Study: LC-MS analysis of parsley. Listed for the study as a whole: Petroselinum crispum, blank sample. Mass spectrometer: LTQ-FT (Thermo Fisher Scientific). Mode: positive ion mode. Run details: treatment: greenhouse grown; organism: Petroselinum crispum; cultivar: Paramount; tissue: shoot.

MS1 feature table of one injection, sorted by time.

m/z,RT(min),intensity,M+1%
261.0184,28.84,1.5e4,-
354.2118,28.91,8.1e4,18
319.1744,28.91,2.3e4,-
391.1230,28.91,2.0e4,-
337.1601,28.95,3.9e4,-
366.2119,28.95,2.9e4,-
442.1008,28.95,2.8e4,-
520.2222,28.95,2.8e4,-
190.1070,28.95,1.3e4,-
501.2179,28.95,1.0e4,-
295.1022,28.95,9.9e3,-
409.1104,28.99,5.9e4,-
394.1262,28.99,2.6e4,-
513.2103,28.99,1.8e4,-
353.1448,28.99,1.3e4,-
367.1479,28.99,1.2e4,-
554.1864,28.99,1.1e4,-
466.1111,28.99,9.7e3,-
372.1859,29.03,1.9e5,17
416.2126,29.03,6.4e4,-
388.1806,29.03,3.8e4,-
393.1323,29.03,2.3e4,-
399.1854,29.08,1.0e5,23
434.2226,29.08,4.7e4,-
328.1597,29.08,4.0e4,-
414.1963,29.08,3.1e4,-
564.2631,29.08,1.8e4,-
436.3453,29.08,9.9e3,-
457.1909,29.13,8.6e4,-
458.1859,29.13,6.1e4,-
455.1511,29.13,3.5e4,-
335.1344,29.13,1.1e4,-
320.1335,29.19,1.1e5,15
468.1836,29.19,4.8e4,-
348.1280,29.19,3.8e4,-
365.1548,29.19,3.5e4,-
364.1958,29.32,8.0e4,-
512.2472,29.32,5.2e4,-
608.3115,29.32,2.7e4,-
418.1700,29.32,2.6e4,-
